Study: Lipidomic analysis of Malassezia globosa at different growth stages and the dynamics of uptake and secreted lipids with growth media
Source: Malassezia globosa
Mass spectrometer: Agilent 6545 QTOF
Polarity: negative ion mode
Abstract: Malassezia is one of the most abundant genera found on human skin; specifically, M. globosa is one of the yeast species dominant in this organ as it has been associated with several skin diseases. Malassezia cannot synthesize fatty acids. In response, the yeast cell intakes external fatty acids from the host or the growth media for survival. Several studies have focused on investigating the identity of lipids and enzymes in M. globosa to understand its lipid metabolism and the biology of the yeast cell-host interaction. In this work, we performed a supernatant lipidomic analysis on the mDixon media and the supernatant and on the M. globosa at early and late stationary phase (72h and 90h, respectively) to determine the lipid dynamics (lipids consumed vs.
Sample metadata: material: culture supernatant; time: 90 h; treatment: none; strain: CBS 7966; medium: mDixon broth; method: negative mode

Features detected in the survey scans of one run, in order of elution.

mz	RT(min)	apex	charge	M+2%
284.268	0.10	1.5e3	-	-
119.026	0.15	1.2e3	-	-
135.005	0.22	1.3e3	-	-
121.041	0.23	1.3e3	-	-
249.021	0.28	9.0e2	-	-
106.041	0.31	1.0e3	-	-
152.019	0.37	1.1e3	-	-
175.022	0.37	9.4e2	-	-
155.874	0.38	1.3e3	-	-
153.015	0.38	1.1e3	-	-
219.030	0.40	1.2e3	-	-
202.019	0.41	1.2e3	-	-
221.024	0.42	1.1e3	-	-
158.012	0.46	2.5e3	-	-
220.027	0.49	1.7e3	-	-
161.004	0.49	9.3e2	-	-
166.907	0.51	9.2e2	-	-
121.041	0.52	9.6e2	-	-
180.924	0.53	1.1e3	-	-
203.016	0.55	1.6e3	-	-
221.024	0.56	1.0e3	-	-
152.019	0.57	9.6e2	-	-
174.956	0.60	1.1e3	-	-
106.041	0.65	1.1e3	-	-
197.963	0.65	1.3e3	-	-
216.934	0.66	1.8e3	-	-
155.874	0.67	1.7e3	-	-
1222.675	0.67	1.2e3	-	-
119.025	0.67	1.1e3	-	-
1249.666	0.67	1.0e3	-	-
132.020	0.67	9.5e2	-	-
1441.803	0.67	9.1e2	1	-
325.185	0.68	2.0e3	-	-
1133.618	0.68	1.7e3	1	26
694.896	0.68	1.5e3	1	54
182.988	0.68	1.5e3	-	-
1045.566	0.68	1.1e3	1	-
719.372	0.68	9.0e2	1	-
708.912	0.68	2.3e3	1	-
339.201	0.68	1.9e3	1	-
1177.645	0.68	1.9e3	1	34
218.932	0.68	1.8e3	-	-
1309.724	0.68	1.8e3	1	30
1397.778	0.68	1.4e3	1	-
1089.591	0.68	1.2e3	1	-
1221.671	0.69	2.2e3	-	-
682.914	0.69	2.0e3	1	33
648.946	0.69	1.7e3	1	43
1265.696	0.69	1.5e3	1	34
834.873	0.69	1.0e3	-	-
763.399	0.69	9.4e2	1	-
675.346	0.69	9.1e2	-	-
116.025	0.70	1.6e3	-	-
157.871	0.70	1.5e3	-	-
622.947	0.70	1.5e3	1	35
113.025	0.70	1.3e3	-	-
1353.748	0.70	1.2e3	-	-
334.939	0.70	1.0e3	-	-
608.931	0.70	9.8e2	-	-
710.909	0.70	9.7e2	-	-
634.931	0.71	1.3e3	-	-
180.973	0.71	1.2e3	-	-
668.897	0.71	1.2e3	1	-
115.031	0.71	9.7e2	-	-
1001.540	0.71	9.5e2	-	-
115.920	0.71	9.2e2	-	-
199.023	0.71	1.2e3	-	-
157.013	0.72	9.9e2	-	-
109.041	0.72	1.9e3	-	-
107.025	0.72	1.7e3	-	-
182.979	0.72	1.3e3	-	-
131.035	0.72	9.2e2	-	-
115.021	0.73	1.8e3	-	-
159.028	0.73	1.2e3	-	-
114.025	0.73	1.0e3	-	-
132.923	0.73	9.3e2	-	-
105.017	0.73	1.1e3	-	-
202.019	0.73	9.4e2	-	-
130.017	0.74	1.7e3	-	-
163.040	0.74	1.1e3	-	-
205.013	0.74	1.8e3	-	-
119.049	0.74	1.7e3	-	-
204.017	0.74	1.4e3	-	-
153.015	0.74	1.2e3	-	-
181.011	0.74	1.1e3	-	-
178.018	0.74	9.3e2	-	-
135.005	0.75	1.6e3	-	-
221.800	0.75	1.4e3	-	-
179.013	0.75	1.3e3	-	-
167.836	0.75	1.1e3	-	-
152.019	0.75	1.0e3	-	-
177.018	0.75	1.0e3	-	-
114.936	0.75	1.0e3	-	-
134.009	0.75	9.7e2	-	-
132.013	0.76	1.9e3	-	-
169.833	0.76	1.6e3	-	-
170.833	0.77	1.5e3	-	-
131.071	0.77	1.2e3	-	-
668.896	0.77	9.6e2	1	-
230.022	0.77	9.6e2	-	-
648.946	0.78	1.7e3	-	-
215.005	0.78	1.6e3	-	-
460.272	0.78	1.5e3	1	-
341.036	0.78	1.1e3	-	-
168.836	0.78	9.4e2	-	-
622.946	0.78	1.6e3	1	-
116.025	0.78	1.3e3	-	-
130.996	0.78	1.1e3	-	-
938.885	0.78	9.5e2	1	64
682.913	0.79	1.6e3	1	54
708.913	0.79	1.5e3	1	-
289.041	0.79	1.1e3	-	-
165.056	0.79	1.1e3	-	-
274.972	0.79	1.2e3	-	-
172.831	0.79	1.0e3	-	-
558.024	0.80	1.3e3	-	-
173.082	0.80	1.1e3	-	-
619.043	0.80	9.6e2	-	-
636.962	0.81	1.1e3	1	-
711.980	0.81	9.7e2	-	-
768.879	0.82	1.2e3	-	-
545.006	0.82	1.2e3	-	-
712.977	0.82	1.1e3	1	-
346.005	0.82	1.6e3	-	-
664.033	0.82	1.0e3	-	-
671.013	0.82	1.0e3	1	-
360.976	0.83	2.4e3	-	-
378.992	0.83	2.4e3	-	-
742.878	0.83	1.6e3	-	-
392.011	0.83	1.6e3	-	-
390.013	0.83	1.5e3	-	-
673.009	0.83	1.2e3	1	62
407.005	0.83	1.1e3	-	-
463.014	0.83	1.1e3	1	-
408.285	0.83	9.6e2	-	-
770.312	0.83	2.0e3	-	-
438.007	0.83	1.9e3	-	-
122.025	0.83	1.7e3	-	-
409.001	0.83	1.2e3	-	-
406.023	0.83	1.2e3	-	-
158.975	0.83	1.1e3	-	-
532.109	0.83	1.1e3	-	-
139.113	0.83	1.1e3	-	-
421.003	0.83	1.0e3	-	-
530.111	0.83	1.0e3	-	-
575.159	0.83	9.9e2	-	-
237.052	0.84	2.3e3	-	-
393.007	0.84	2.3e3	1	-
438.012	0.84	2.1e3	-	-
439.003	0.84	1.9e3	-	-
219.041	0.84	1.4e3	-	-
148.040	0.84	1.4e3	-	-
722.928	0.84	1.3e3	-	-
106.041	0.84	1.1e3	-	-
724.994	0.84	1.0e3	-	-
263.049	0.84	9.3e2	-	-
937.599	0.84	2.1e3	1	32
794.302	0.84	2.0e3	1	71
957.607	0.84	2.0e3	1	-
481.117	0.84	1.8e3	1	54
768.305	0.84	1.7e3	1	-
183.103	0.84	1.1e3	-	-
647.199	0.84	1.1e3	-	-
118.042	0.84	9.8e2	-	-
269.140	0.84	9.8e2	-	-
776.290	0.84	9.5e2	-	-
169.124	0.85	1.5e3	-	-
121.040	0.85	1.4e3	-	-
772.318	0.85	1.3e3	-	-
202.118	0.85	1.2e3	-	-
153.016	0.85	1.2e3	-	-
208.098	0.85	1.0e3	-	-
661.213	0.85	9.3e2	-	-
363.971	0.86	1.8e3	-	-
113.097	0.86	1.7e3	-	-
527.299	0.86	1.7e3	-	-
122.034	0.86	1.3e3	-	-
532.291	0.86	1.3e3	-	-
790.496	0.86	1.2e3	1	-
273.171	0.86	1.6e3	-	-
395.998	0.86	1.3e3	-	-
185.099	0.86	1.3e3	-	-
696.929	0.86	1.2e3	-	-
396.995	0.86	1.1e3	-	-
511.304	0.87	2.1e3	-	-
271.156	0.87	1.9e3	-	-
897.619	0.87	1.6e3	1	-
464.992	0.87	1.2e3	-	-
197.119	0.87	1.0e3	-	-
935.598	0.87	9.4e2	1	-
462.994	0.88	1.8e3	-	-
756.896	0.88	1.0e3	-	-
447.335	0.88	1.5e3	-	-
411.996	0.88	1.3e3	-	-
221.082	0.88	1.3e3	-	-
533.307	0.89	1.0e3	-	-
242.176	0.89	2.0e3	-	-
183.139	0.89	1.4e3	-	-
544.190	0.89	1.1e3	-	-
216.132	0.89	1.1e3	-	-
